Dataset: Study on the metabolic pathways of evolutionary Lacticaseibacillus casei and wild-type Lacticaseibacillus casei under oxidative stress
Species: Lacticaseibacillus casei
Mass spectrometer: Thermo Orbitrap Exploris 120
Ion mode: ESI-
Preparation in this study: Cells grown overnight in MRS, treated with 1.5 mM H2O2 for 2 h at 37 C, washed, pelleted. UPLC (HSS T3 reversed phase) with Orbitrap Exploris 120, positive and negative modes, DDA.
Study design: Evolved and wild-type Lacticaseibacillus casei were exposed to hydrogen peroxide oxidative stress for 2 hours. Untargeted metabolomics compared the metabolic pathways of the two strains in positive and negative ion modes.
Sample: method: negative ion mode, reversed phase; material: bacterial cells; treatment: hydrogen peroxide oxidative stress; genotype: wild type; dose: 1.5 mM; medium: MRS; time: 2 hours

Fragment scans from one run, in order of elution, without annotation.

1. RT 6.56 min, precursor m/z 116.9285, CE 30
99.9258(2)
116.9285(100)

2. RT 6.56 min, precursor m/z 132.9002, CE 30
100.9337(23)
115.9207(100)
132.9003(63)

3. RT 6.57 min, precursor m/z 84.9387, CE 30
43.0019(3)
84.9387(100)

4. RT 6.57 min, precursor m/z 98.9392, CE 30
97.9313(1)
98.9068(1)
98.9391(100)
99.0087(1)

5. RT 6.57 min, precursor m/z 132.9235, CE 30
100.9336(25)
115.9208(100)
132.9232(34)

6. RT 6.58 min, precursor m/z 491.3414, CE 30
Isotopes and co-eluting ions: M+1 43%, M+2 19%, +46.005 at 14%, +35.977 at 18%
433.2628(100)
434.2645(5)

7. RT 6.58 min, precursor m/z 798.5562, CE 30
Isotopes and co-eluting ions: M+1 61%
116.9285(100)

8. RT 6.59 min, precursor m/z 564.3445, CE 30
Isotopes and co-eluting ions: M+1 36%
85.0047(1)
116.9279(1)
123.1439(1)
269.0345(1)
281.2518(1)
564.3437(100)

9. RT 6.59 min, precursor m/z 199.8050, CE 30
99.9258(7)
162.8392(53)
164.8362(46)
199.8050(100)

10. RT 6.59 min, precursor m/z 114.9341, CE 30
71.0138(1)
97.9314(2)
99.9259(1)
114.9341(100)

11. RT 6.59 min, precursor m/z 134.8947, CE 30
134.8672(5)
134.8946(100)
134.9159(1)
134.9214(1)

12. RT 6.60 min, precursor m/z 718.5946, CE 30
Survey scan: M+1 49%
100.9336(13)
101.9343(4)
116.9289(7)
152.9964(14)
154.9441(5)
227.2012(14)
241.2175(12)
242.2209(3)
253.2182(9)
255.2326(47)
256.2361(12)
257.2392(4)
267.2332(4)
281.2482(13)
282.2511(8)
283.2644(46)
284.2644(3)
379.1583(4)
380.1601(7)
381.1754(4)
381.3355(14)
382.1761(7)
382.3383(4)
383.3523(8)
424.3796(10)
425.3807(3)
426.3905(5)
434.2648(3)
436.3782(8)
437.3813(5)
438.3923(5)
462.2983(4)
680.6195(100)
681.6205(21)
682.6259(36)

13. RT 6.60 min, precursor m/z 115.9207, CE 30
99.9258(5)
115.9207(100)

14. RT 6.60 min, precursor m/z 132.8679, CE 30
100.9336(24)
115.9208(100)
132.8679(74)

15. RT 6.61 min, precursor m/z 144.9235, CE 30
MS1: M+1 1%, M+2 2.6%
100.9336(100)

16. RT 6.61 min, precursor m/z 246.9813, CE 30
99.9253(3)
119.9260(2)
130.9927(62)
232.9466(2)
246.9810(100)

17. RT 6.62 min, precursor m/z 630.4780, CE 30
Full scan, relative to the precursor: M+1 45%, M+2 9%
364.2525(100)
378.2679(4)
630.4874(31)

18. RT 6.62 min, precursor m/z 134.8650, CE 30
134.8658(6)
134.8947(100)
134.9156(1)
134.9215(1)

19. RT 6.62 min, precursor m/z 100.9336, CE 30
99.9257(1)
100.9336(100)

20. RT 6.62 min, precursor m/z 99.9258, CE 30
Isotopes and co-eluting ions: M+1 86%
77.0414(1)
83.9310(4)
99.9258(100)

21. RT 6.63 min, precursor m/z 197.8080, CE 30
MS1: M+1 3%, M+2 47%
160.8421(29)
162.8391(76)
197.8080(100)

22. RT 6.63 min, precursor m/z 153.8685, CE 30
153.8687(100)

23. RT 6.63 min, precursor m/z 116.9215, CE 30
99.9258(100)

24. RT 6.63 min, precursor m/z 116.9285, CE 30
99.9258(2)
116.9286(100)

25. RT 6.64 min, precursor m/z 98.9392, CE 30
97.9313(1)
98.9069(1)
98.9391(100)
99.0090(1)

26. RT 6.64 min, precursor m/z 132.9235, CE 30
100.9336(26)
115.9207(100)
132.9232(35)

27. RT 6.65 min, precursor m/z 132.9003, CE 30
100.9336(28)
115.9207(100)
116.9209(3)
132.9003(59)

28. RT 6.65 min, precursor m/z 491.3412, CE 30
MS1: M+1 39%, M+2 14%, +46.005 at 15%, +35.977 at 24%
433.2625(100)
434.2646(5)

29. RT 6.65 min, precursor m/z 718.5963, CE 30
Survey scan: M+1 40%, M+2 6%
100.9335(13)
101.9342(3)
116.9288(7)
152.9960(14)
154.9454(3)
227.2018(10)
241.2176(9)
242.2206(5)
253.2175(12)
255.2331(49)
256.2370(12)
257.2409(5)
267.2334(3)
281.2475(15)
282.2505(4)
283.2644(42)
284.2639(3)
379.1590(5)
380.3544(4)
381.1719(7)
381.3367(13)
382.1762(6)
382.3401(5)
383.3532(7)
424.3796(10)
426.3918(5)
436.3813(6)
438.3943(5)
662.6121(3)
680.6201(100)
680.7686(4)
681.6248(21)
682.6263(36)

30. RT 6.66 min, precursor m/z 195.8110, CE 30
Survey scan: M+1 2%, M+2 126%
160.8422(100)
195.8110(98)
